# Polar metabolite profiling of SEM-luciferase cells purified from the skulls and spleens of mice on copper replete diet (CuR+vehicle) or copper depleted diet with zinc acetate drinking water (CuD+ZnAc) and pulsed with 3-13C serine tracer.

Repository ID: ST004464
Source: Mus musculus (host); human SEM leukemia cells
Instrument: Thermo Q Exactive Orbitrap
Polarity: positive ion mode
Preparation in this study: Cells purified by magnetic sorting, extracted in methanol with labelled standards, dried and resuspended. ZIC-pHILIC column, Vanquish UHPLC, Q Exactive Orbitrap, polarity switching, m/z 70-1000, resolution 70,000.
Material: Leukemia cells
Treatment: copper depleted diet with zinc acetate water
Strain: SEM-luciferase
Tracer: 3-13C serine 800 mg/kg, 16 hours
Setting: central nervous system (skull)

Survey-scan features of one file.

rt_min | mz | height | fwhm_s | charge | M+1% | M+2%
5.42 | 158.117 | 1.9e5 | 40 | - | - | -
5.42 | 792.573 | 1.7e5 | 13 | 1 | 50 | -
5.42 | 211.178 | 1.6e5 | 46 | - | - | -
5.44 | 143.081 | 4.6e5 | 35 | - | - | -
5.44 | 141.065 | 4.6e5 | 29 | - | - | -
5.44 | 750.375 | 2.2e5 | 31 | - | - | -
5.44 | 134.081 | 1.3e5 | 23 | - | - | -
5.44 | 133.079 | 1.1e5 | 21 | - | - | -
5.44 | 136.075 | 1.0e5 | 10 | - | - | -
5.46 | 103.058 | 5.2e5 | 33 | - | - | -
5.46 | 74.023 | 2.0e5 | 23 | - | - | -
5.46 | 258.210 | 1.3e5 | 13 | - | - | -
5.46 | 147.091 | 9.9e4 | 9 | - | - | -
5.48 | 192.049 | 5.8e5 | 29 | - | - | -
5.48 | 410.051 | 4.9e5 | 7 | - | - | -
5.48 | 201.086 | 2.2e5 | 6 | - | - | -
5.48 | 149.100 | 2.1e5 | 20 | - | - | -
5.48 | 210.059 | 1.7e5 | 28 | - | - | -
5.48 | 116.143 | 1.4e5 | 31 | - | - | -
5.48 | 250.086 | 1.4e5 | 52 | - | - | -
5.48 | 146.044 | 1.4e5 | 29 | - | - | -
5.48 | 214.069 | 1.3e5 | 48 | - | - | -
5.48 | 155.081 | 1.0e5 | 31 | - | - | -
5.50 | 118.122 | 1.5e5 | 22 | - | - | -
5.50 | 160.017 | 1.4e5 | 20 | - | - | -
5.50 | 217.101 | 1.0e5 | 16 | - | - | -
5.52 | 290.231 | 1.1e5 | 25 | - | - | -
5.54 | 84.080 | 2.4e5 | 23 | - | - | -
5.54 | 115.050 | 1.4e5 | 38 | - | - | -
5.57 | 162.008 | 1.5e5 | 33 | - | - | -
5.57 | 398.955 | 1.0e5 | 16 | - | - | -
5.59 | 151.096 | 1.1e5 | 37 | - | - | -
5.59 | 213.158 | 1.1e5 | 18 | - | - | -
5.61 | 152.056 | 3.9e5 | 18 | - | - | -
5.63 | 410.051 | 1.2e6 | 8 | - | - | -
5.63 | 233.072 | 1.1e6 | 5 | - | - | -
5.63 | 219.094 | 4.8e5 | 59 | - | - | -
5.63 | 276.062 | 4.0e5 | 17 | - | - | -
5.63 | 176.127 | 2.7e5 | 29 | - | - | -
5.63 | 257.070 | 2.6e5 | 22 | - | - | -
5.63 | 166.071 | 1.5e5 | 29 | - | - | -
5.63 | 139.050 | 1.2e5 | 13 | - | - | -
5.63 | 421.313 | 1.2e5 | 14 | - | - | -
5.65 | 182.189 | 5.0e5 | 41 | - | - | -
5.65 | 192.137 | 2.8e5 | 17 | - | - | -
5.65 | 255.200 | 1.1e5 | 12 | - | - | -
5.67 | 118.094 | 1.5e5 | 12 | - | - | -
5.67 | 377.307 | 1.0e5 | 41 | - | - | -
5.69 | 838.602 | 1.3e5 | 14 | - | - | -
5.69 | 205.117 | 1.2e5 | 32 | - | - | -
5.71 | 119.015 | 5.3e5 | 35 | - | - | -
5.71 | 185.164 | 3.4e5 | 18 | - | - | -
5.71 | 451.910 | 1.5e5 | 12 | - | - | -
5.71 | 305.145 | 1.2e5 | 32 | - | - | -
5.71 | 142.122 | 1.2e5 | 29 | - | - | -
5.71 | 199.143 | 1.2e5 | 14 | - | - | -
5.71 | 846.876 | 1.1e5 | 12 | - | - | -
5.71 | 234.072 | 1.1e5 | 23 | - | - | -
5.71 | 472.310 | 9.8e4 | 27 | - | - | -
5.73 | 118.052 | 2.0e5 | 23 | - | - | -
5.73 | 223.097 | 1.7e5 | 18 | - | - | -
5.73 | 125.090 | 1.1e5 | 31 | - | - | -
5.73 | 172.096 | 1.0e5 | 23 | - | - | -
5.73 | 131.085 | 1.0e5 | 10 | - | - | -
5.75 | 160.132 | 4.5e5 | 28 | - | - | -
5.75 | 116.065 | 3.8e5 | 7 | - | - | -
5.75 | 194.117 | 3.2e5 | 29 | - | - | -
5.75 | 116.106 | 1.3e5 | 8 | - | - | -
5.75 | 441.921 | 1.1e5 | 21 | - | - | -
5.75 | 183.193 | 1.0e5 | 12 | - | - | -
5.77 | 282.110 | 4.8e5 | 18 | 1 | 21 | -
5.77 | 146.117 | 4.1e5 | 14 | - | - | -
5.77 | 466.878 | 2.5e5 | 12 | - | - | -
5.77 | 228.228 | 1.4e5 | 69 | - | - | -
5.77 | 452.903 | 1.3e5 | 8 | - | - | -
5.79 | 545.996 | 2.0e5 | 12 | - | - | -
5.79 | 514.025 | 1.7e5 | 13 | - | - | -
5.79 | 378.151 | 1.0e5 | 9 | - | - | -
5.80 | 396.373 | 1.4e5 | 20 | - | - | -
5.80 | 442.338 | 1.3e5 | 18 | - | - | -
5.80 | 146.153 | 1.2e5 | 6 | - | - | -
5.80 | 173.200 | 1.0e5 | 8 | - | - | -
5.82 | 134.117 | 2.9e5 | 20 | - | - | -
5.82 | 543.980 | 2.6e5 | 10 | - | - | -
5.82 | 244.073 | 2.0e5 | 36 | - | - | -
5.82 | 854.859 | 1.9e5 | 12 | - | - | -
5.82 | 188.175 | 1.5e5 | 48 | - | - | -
5.82 | 413.371 | 1.3e5 | 35 | - | - | -
5.82 | 214.226 | 1.1e5 | 14 | - | - | -
5.82 | 370.149 | 1.1e5 | 12 | - | - | -
5.84 | 77.091 | 7.3e5 | 24 | - | - | -
5.84 | 242.153 | 5.2e5 | 22 | - | - | -
5.84 | 286.023 | 2.3e5 | 24 | - | - | -
5.84 | 242.218 | 1.8e5 | 14 | - | - | -
5.84 | 118.093 | 1.6e5 | 36 | - | - | -
5.84 | 839.886 | 1.5e5 | 28 | - | - | -
5.84 | 192.074 | 1.4e5 | 21 | - | - | -
5.84 | 174.075 | 1.2e5 | 38 | - | - | -
5.84 | 252.101 | 1.2e5 | 30 | - | - | -
5.86 | 116.066 | 9.8e5 | 8 | - | - | -
5.86 | 240.104 | 1.0e5 | 11 | - | - | -
5.88 | 429.264 | 1.3e5 | 7 | - | - | -
5.88 | 123.096 | 1.3e5 | 22 | - | - | -
5.88 | 142.158 | 1.2e5 | 17 | - | - | -
5.90 | 852.860 | 6.6e5 | 16 | 1 | 32 | -
5.90 | 118.082 | 4.5e5 | 18 | - | - | -
5.90 | 858.868 | 2.1e5 | 24 | - | - | -
5.90 | 500.341 | 1.4e5 | 8 | - | - | -
5.90 | 354.211 | 1.2e5 | 17 | - | - | -
5.90 | 840.538 | 9.7e4 | 5 | - | - | -
5.92 | 837.889 | 8.0e5 | 23 | 1 | 60 | -
5.92 | 118.081 | 6.7e5 | 39 | - | - | -
5.92 | 128.143 | 3.5e5 | 16 | - | - | -
5.92 | 159.112 | 3.4e5 | 69 | - | - | -
5.92 | 137.065 | 1.8e5 | 67 | - | - | -
5.92 | 96.080 | 1.8e5 | 31 | - | - | -
5.92 | 136.042 | 1.7e5 | 32 | - | - | -
5.92 | 333.007 | 1.7e5 | 24 | - | - | -
5.92 | 513.052 | 1.7e5 | 22 | - | - | -
5.92 | 476.277 | 1.3e5 | 14 | - | - | -
5.92 | 261.061 | 1.2e5 | 45 | - | - | -
5.92 | 267.101 | 1.1e5 | 11 | - | - | -
5.94 | 228.083 | 1.3e6 | 5 | - | - | -
5.94 | 231.093 | 2.3e5 | 20 | - | - | -
5.94 | 86.060 | 1.4e5 | 33 | - | - | -
5.96 | 366.986 | 3.2e5 | 16 | - | - | -
5.96 | 208.062 | 1.7e5 | 11 | - | - | -
5.98 | 189.086 | 9.1e5 | 17 | - | - | -
5.98 | 116.077 | 8.2e5 | 23 | - | - | -
5.98 | 95.060 | 1.6e5 | 38 | - | - | -
5.98 | 159.148 | 1.1e5 | 29 | - | - | -
6.00 | 231.129 | 2.3e5 | 16 | - | - | -
6.00 | 512.009 | 2.0e5 | 14 | - | - | -
6.01 | 467.355 | 1.8e5 | 17 | - | - | -
6.01 | 159.076 | 1.8e5 | 13 | - | - | -
6.01 | 266.067 | 1.5e5 | 8 | - | - | -
6.03 | 116.103 | 1.1e6 | 15 | - | - | -
6.03 | 533.991 | 3.2e5 | 10 | - | - | -
6.03 | 373.153 | 3.1e5 | 14 | - | - | -
6.03 | 261.137 | 2.6e5 | 15 | - | - | -
6.03 | 257.071 | 2.3e5 | 15 | - | - | -
6.03 | 238.070 | 2.3e5 | 14 | - | - | -
6.03 | 358.144 | 2.2e5 | 16 | - | - | -
6.03 | 929.969 | 1.8e5 | 13 | - | - | -
6.03 | 180.101 | 1.6e5 | 8 | - | - | -
6.03 | 788.138 | 1.6e5 | 13 | - | - | -
6.03 | 115.934 | 1.4e5 | 9 | - | - | -
6.03 | 386.143 | 1.2e5 | 51 | - | - | -
6.03 | 483.379 | 1.2e5 | 20 | - | - | -
6.05 | 270.066 | 5.8e5 | 13 | - | - | -
6.05 | 196.036 | 1.8e5 | 13 | - | - | -
6.05 | 359.139 | 1.6e5 | 9 | - | - | -
6.05 | 214.226 | 1.5e5 | 6 | - | - | -
6.07 | 786.132 | 1.2e6 | 16 | - | - | -
6.07 | 514.281 | 3.8e5 | 22 | - | - | -
6.07 | 636.007 | 2.3e5 | 14 | - | - | -
6.07 | 481.085 | 2.0e5 | 13 | - | - | -
6.07 | 248.118 | 1.6e5 | 15 | - | - | -
6.07 | 174.127 | 1.5e5 | 59 | - | - | -
6.07 | 217.079 | 1.4e5 | 15 | - | - | -
6.07 | 445.152 | 1.4e5 | 9 | - | - | -
6.07 | 424.341 | 1.3e5 | 7 | - | - | -
6.07 | 780.496 | 1.3e5 | 26 | - | - | -
6.07 | 363.171 | 1.3e5 | 11 | - | - | -
6.07 | 439.356 | 1.1e5 | 20 | - | - | -
6.09 | 206.100 | 1.1e6 | 14 | - | - | -
6.09 | 304.138 | 8.6e5 | 16 | 1 | 15 | -
6.09 | 457.086 | 4.4e5 | 20 | - | - | -
6.09 | 176.037 | 3.0e5 | 16 | - | - | -
6.09 | 469.371 | 2.6e5 | 22 | - | - | -
6.09 | 404.096 | 2.3e5 | 18 | - | - | -
6.09 | 280.081 | 2.0e5 | 14 | - | - | -
6.09 | 146.026 | 1.9e5 | 14 | - | - | -
6.09 | 815.603 | 1.3e5 | 17 | - | - | -
6.09 | 357.064 | 1.3e5 | 8 | - | - | -
6.09 | 196.096 | 1.2e5 | 11 | - | - | -
6.11 | 116.036 | 9.0e5 | 16 | - | - | -
6.11 | 157.060 | 8.1e5 | 16 | - | - | -
6.11 | 283.122 | 4.0e5 | 18 | - | - | -
6.11 | 116.057 | 3.6e5 | 20 | - | - | -
6.11 | 217.115 | 3.5e5 | 14 | - | - | -
6.11 | 187.107 | 3.3e5 | 16 | - | - | -
6.11 | 468.360 | 2.5e5 | 28 | - | - | -
6.11 | 158.026 | 2.4e5 | 13 | - | - | -
6.11 | 281.103 | 1.7e5 | 14 | - | - | -
6.11 | 808.115 | 1.7e5 | 13 | - | - | -
6.11 | 380.318 | 1.7e5 | 9 | - | - | -
6.11 | 176.091 | 1.4e5 | 15 | - | - | -
6.13 | 258.101 | 4.6e5 | 16 | - | - | -
6.13 | 121.081 | 4.4e5 | 22 | - | - | -
6.13 | 116.080 | 4.3e5 | 20 | - | - | -
6.13 | 121.068 | 3.3e5 | 24 | - | - | -
6.13 | 172.060 | 2.8e5 | 17 | - | - | -
6.13 | 225.084 | 2.0e5 | 14 | - | - | -
6.13 | 420.175 | 2.0e5 | 17 | - | - | -
6.13 | 273.064 | 1.7e5 | 15 | - | - | -
6.13 | 384.168 | 1.6e5 | 8 | - | - | -
6.13 | 461.180 | 1.6e5 | 30 | - | - | -
6.13 | 480.086 | 1.6e5 | 9 | - | - | -
6.13 | 806.909 | 1.4e5 | 7 | - | - | -
6.15 | 537.970 | 1.1e6 | 14 | 1 | 24 | -
6.15 | 139.050 | 1.1e6 | 16 | - | - | -
6.15 | 322.063 | 8.8e5 | 21 | - | - | -
6.15 | 463.062 | 8.5e5 | 26 | - | - | -
6.15 | 145.099 | 8.0e5 | 5 | - | - | -
6.15 | 182.047 | 6.5e5 | 16 | - | - | -
6.15 | 787.136 | 5.4e5 | 15 | - | - | -
6.15 | 244.087 | 4.7e5 | 16 | - | - | -
6.15 | 314.111 | 3.6e5 | 15 | - | - | -
6.15 | 506.224 | 2.7e5 | 24 | - | - | -
6.15 | 338.120 | 2.5e5 | 8 | - | - | -
6.15 | 172.036 | 2.5e5 | 13 | - | - | -
6.15 | 98.984 | 2.2e5 | 11 | - | - | -
6.15 | 290.150 | 2.1e5 | 11 | - | - | -
6.15 | 156.065 | 1.9e5 | 32 | - | - | -
6.15 | 260.189 | 1.9e5 | 16 | - | - | -
6.15 | 174.075 | 1.8e5 | 11 | - | - | -
6.15 | 192.086 | 1.2e5 | 11 | - | - | -
6.17 | 501.360 | 8.8e5 | 22 | 1 | 27 | -
6.17 | 202.070 | 5.1e5 | 15 | - | - | -
6.17 | 275.079 | 3.7e5 | 23 | - | - | -
6.17 | 247.123 | 2.7e5 | 16 | - | - | -
6.17 | 424.082 | 2.5e5 | 9 | - | - | -
6.17 | 328.095 | 2.1e5 | 47 | - | - | -
6.17 | 220.078 | 1.9e5 | 15 | - | - | -
6.17 | 156.101 | 1.8e5 | 22 | - | - | -
6.19 | 116.104 | 9.6e5 | 16 | - | - | -
6.19 | 118.090 | 7.5e5 | 55 | - | - | -
6.19 | 189.122 | 7.0e5 | 15 | - | - | -
6.19 | 71.068 | 6.9e5 | 21 | - | - | -
6.19 | 955.318 | 6.7e5 | 16 | 1 | 65 | -
6.19 | 160.096 | 6.3e5 | 26 | - | - | -
6.19 | 118.081 | 6.2e5 | 17 | - | - | -
6.19 | 219.016 | 5.9e5 | 13 | - | - | -
6.19 | 201.159 | 4.9e5 | 17 | - | - | -
6.19 | 176.991 | 4.4e5 | 15 | - | - | -
6.19 | 343.243 | 4.2e5 | 37 | - | - | -
6.19 | 221.110 | 3.9e5 | 31 | - | - | -
6.19 | 303.070 | 3.7e5 | 16 | - | - | -
6.19 | 75.075 | 3.7e5 | 22 | - | - | -
6.19 | 247.064 | 3.3e5 | 21 | - | - | -
6.19 | 183.028 | 3.0e5 | 22 | - | - | -
6.19 | 219.131 | 2.8e5 | 16 | - | - | -
6.19 | 268.077 | 2.6e5 | 9 | - | - | -
6.19 | 169.169 | 2.6e5 | 85 | - | - | -
6.19 | 353.308 | 2.1e5 | 14 | - | - | -
6.19 | 172.096 | 2.0e5 | 20 | - | - | -
6.19 | 116.085 | 1.9e5 | 23 | - | - | -
6.19 | 194.101 | 1.9e5 | 10 | - | - | -
6.19 | 167.089 | 1.8e5 | 10 | - | - | -
6.19 | 91.713 | 1.8e5 | 39 | - | - | -
6.19 | 813.651 | 1.6e5 | 10 | - | - | -
6.19 | 334.146 | 1.5e5 | 7 | - | - | -
6.19 | 747.575 | 1.3e5 | 9 | - | - | -
6.19 | 152.034 | 1.3e5 | 9 | - | - | -
6.21 | 478.647 | 1.2e6 | 14 | - | - | -
6.21 | 778.485 | 9.4e5 | 26 | 1 | 64 | -
6.21 | 171.089 | 4.7e5 | 16 | - | - | -
6.21 | 126.102 | 4.4e5 | 16 | - | - | -
6.21 | 359.237 | 3.7e5 | 33 | - | - | -
6.21 | 350.961 | 3.6e5 | 24 | - | - | -
6.21 | 221.014 | 3.0e5 | 17 | - | - | -
6.21 | 150.026 | 2.1e5 | 29 | - | - | -
6.21 | 186.112 | 2.1e5 | 23 | - | - | -
6.21 | 180.101 | 2.1e5 | 8 | - | - | -
6.21 | 208.168 | 1.9e5 | 11 | - | - | -
6.21 | 294.106 | 1.8e5 | 19 | - | - | -
6.21 | 230.109 | 1.5e5 | 15 | - | - | -
6.23 | 782.536 | 4.7e5 | 31 | - | - | -
6.23 | 117.077 | 4.0e5 | 10 | - | - | -
6.23 | 704.544 | 2.9e5 | 34 | - | - | -
6.23 | 160.034 | 2.8e5 | 8 | - | - | -
6.23 | 382.115 | 2.0e5 | 21 | - | - | -
6.23 | 119.092 | 1.5e5 | 46 | - | - | -
6.23 | 157.133 | 1.4e5 | 41 | - | - | -
6.24 | 197.043 | 9.5e5 | 21 | - | - | -
6.24 | 184.180 | 7.2e5 | 93 | - | - | -
6.24 | 157.096 | 5.9e5 | 33 | - | - | -
6.24 | 113.023 | 3.5e5 | 17 | - | - | -
6.24 | 768.521 | 3.4e5 | 23 | - | - | -
6.24 | 384.134 | 3.0e5 | 14 | - | - | -
6.24 | 155.033 | 2.2e5 | 21 | - | - | -
6.24 | 203.061 | 1.9e5 | 23 | - | - | -
6.24 | 276.134 | 1.9e5 | 10 | - | - | -
6.24 | 126.054 | 1.9e5 | 26 | - | - | -
6.24 | 173.200 | 1.9e5 | 24 | - | - | -
6.24 | 658.475 | 1.9e5 | 53 | - | - | -
6.24 | 237.191 | 1.8e5 | 11 | - | - | -
6.24 | 366.033 | 1.5e5 | 8 | - | - | -
6.24 | 244.074 | 1.4e5 | 20 | - | - | -
6.26 | 182.089 | 6.9e5 | 15 | - | - | -
6.26 | 262.121 | 5.3e5 | 21 | - | - | -
6.26 | 301.041 | 4.2e5 | 23 | - | - | -
6.26 | 796.589 | 3.7e5 | 34 | - | - | -
6.26 | 808.552 | 3.2e5 | 30 | 1 | 68 | -
6.26 | 141.018 | 3.0e5 | 23 | - | - | -
6.26 | 173.043 | 2.7e5 | 17 | - | - | -
6.26 | 142.085 | 2.4e5 | 34 | - | - | -
6.26 | 162.008 | 2.2e5 | 22 | - | - | -
6.26 | 182.014 | 2.1e5 | 9 | - | - | -
6.26 | 735.538 | 1.9e5 | 17 | - | - | -
6.28 | 191.104 | 1.2e6 | 15 | - | - | -
6.28 | 121.064 | 8.7e5 | 16 | - | - | -
6.28 | 301.020 | 6.0e5 | 18 | - | - | -
6.28 | 279.061 | 5.8e5 | 21 | - | - | -
6.28 | 702.979 | 5.7e5 | 17 | - | - | -
6.28 | 278.077 | 3.3e5 | 14 | - | - | -
6.28 | 173.055 | 3.0e5 | 26 | - | - | -
6.28 | 174.997 | 2.9e5 | 49 | - | - | -
6.28 | 499.037 | 2.9e5 | 15 | - | - | -
6.28 | 173.081 | 2.7e5 | 15 | - | - | -
6.28 | 417.187 | 2.2e5 | 8 | - | - | -
6.28 | 107.049 | 2.2e5 | 11 | - | - | -
6.28 | 310.099 | 2.1e5 | 13 | - | - | -
6.28 | 297.123 | 2.0e5 | 13 | - | - | -
6.30 | 130.067 | 8.2e5 | 15 | - | - | -
6.30 | 226.042 | 5.9e5 | 14 | - | - | -
6.30 | 127.075 | 5.7e5 | 17 | - | - | -
6.30 | 156.074 | 5.5e5 | 10 | - | - | -
6.30 | 142.095 | 4.8e5 | 14 | - | - | -
6.30 | 223.104 | 3.7e5 | 15 | - | - | -
6.30 | 118.091 | 3.6e5 | 18 | - | - | -
6.30 | 183.077 | 3.5e5 | 17 | - | - | -
6.30 | 143.081 | 3.3e5 | 30 | - | - | -
6.30 | 144.096 | 3.2e5 | 13 | - | - | -
6.30 | 114.066 | 2.8e5 | 33 | - | - | -
6.30 | 236.993 | 2.8e5 | 38 | - | - | -
6.30 | 326.071 | 2.1e5 | 15 | - | - | -
6.30 | 167.081 | 1.9e5 | 9 | - | - | -
6.30 | 357.197 | 1.8e5 | 22 | - | - | -
6.30 | 318.066 | 1.7e5 | 8 | - | - | -
6.30 | 87.044 | 1.5e5 | 6 | - | - | -
6.30 | 230.171 | 1.3e5 | 6 | - | - | -
6.32 | 262.084 | 7.6e5 | 21 | 1 | 27 | -
6.32 | 137.059 | 4.3e5 | 15 | - | - | -
6.32 | 263.054 | 3.7e5 | 18 | - | - | -
6.32 | 454.151 | 3.6e5 | 13 | - | - | -
6.32 | 91.054 | 3.0e5 | 11 | - | - | -
6.32 | 489.332 | 2.1e5 | 19 | - | - | -
6.32 | 119.085 | 2.0e5 | 37 | - | - | -
6.32 | 95.049 | 1.8e5 | 10 | - | - | -
6.32 | 389.012 | 1.7e5 | 20 | - | - | -
6.34 | 227.052 | 1.0e6 | 23 | - | - | -
6.34 | 307.028 | 8.9e5 | 21 | - | - | -
6.34 | 410.352 | 7.7e5 | 82 | - | - | -
6.34 | 319.050 | 6.4e5 | 22 | - | - | -
6.34 | 209.042 | 5.2e5 | 24 | - | - | -
6.34 | 814.431 | 2.8e5 | 51 | - | - | -
6.34 | 209.152 | 2.6e5 | 82 | - | - | -
6.34 | 87.091 | 2.4e5 | 8 | - | - | -
6.34 | 255.200 | 2.0e5 | 9 | - | - | -
6.34 | 109.101 | 1.9e5 | 14 | - | - | -
6.34 | 783.540 | 1.9e5 | 32 | - | - | -
6.34 | 165.047 | 1.6e5 | 5 | - | - | -
6.36 | 289.063 | 4.7e5 | 18 | - | - | -
6.36 | 269.032 | 4.4e5 | 13 | - | - | -
6.36 | 156.075 | 4.2e5 | 10 | - | - | -
6.36 | 116.106 | 3.0e5 | 26 | - | - | -
6.36 | 156.149 | 3.0e5 | 76 | - | - | -
6.36 | 444.283 | 2.2e5 | 60 | - | - | -
6.36 | 283.165 | 2.1e5 | 46 | - | - | -
6.36 | 116.043 | 2.0e5 | 26 | - | - | -
6.38 | 73.076 | 9.9e5 | 7 | - | - | -
6.38 | 189.086 | 8.0e5 | 20 | - | - | -
6.38 | 380.127 | 7.0e5 | 24 | - | - | -
6.38 | 122.071 | 5.8e5 | 7 | - | - | -
6.38 | 98.071 | 5.7e5 | 11 | - | - | -
6.38 | 125.070 | 4.9e5 | 79 | - | - | -
6.38 | 294.072 | 4.3e5 | 49 | - | - | -
6.38 | 367.031 | 4.3e5 | 20 | - | - | -
6.38 | 198.148 | 3.3e5 | 92 | - | - | -
6.38 | 168.157 | 3.1e5 | 121 | - | - | -
6.38 | 220.078 | 3.0e5 | 24 | - | - | -
6.38 | 746.572 | 2.6e5 | 90 | - | - | -
6.38 | 164.070 | 2.6e5 | 11 | - | - | -
6.38 | 156.101 | 2.5e5 | 46 | - | - | -
6.38 | 113.070 | 2.4e5 | 66 | - | - | -
6.38 | 149.044 | 2.3e5 | 16 | - | - | -
6.38 | 206.079 | 2.2e5 | 17 | - | - | -
6.38 | 456.891 | 2.1e5 | 45 | - | - | -
6.38 | 95.060 | 1.8e5 | 7 | - | - | -
6.38 | 555.079 | 1.6e5 | 11 | - | - | -
6.40 | 162.117 | 1.4e6 | 24 | - | - | -
6.40 | 146.080 | 9.6e5 | 18 | - | - | -
6.40 | 426.346 | 3.0e5 | 72 | - | - | -
6.40 | 411.355 | 2.3e5 | 77 | - | - | -
6.40 | 144.157 | 2.1e5 | 34 | - | - | -
6.40 | 750.374 | 2.1e5 | 18 | - | - | -
6.40 | 153.040 | 1.6e5 | 8 | - | - | -
6.42 | 261.053 | 8.5e5 | 29 | - | - | -
6.42 | 308.122 | 8.1e5 | 22 | - | - | -
6.42 | 144.065 | 7.7e5 | 14 | - | - | -
6.42 | 224.055 | 4.5e5 | 16 | - | - | -
6.42 | 289.045 | 4.4e5 | 41 | - | - | -
6.42 | 171.076 | 4.2e5 | 23 | - | - | -
6.42 | 260.069 | 2.7e5 | 21 | - | - | -
6.42 | 290.259 | 2.6e5 | 80 | - | - | -
6.42 | 323.000 | 2.5e5 | 7 | - | - | -
6.42 | 162.129 | 2.1e5 | 21 | - | - | -
6.42 | 159.148 | 1.7e5 | 67 | - | - | -
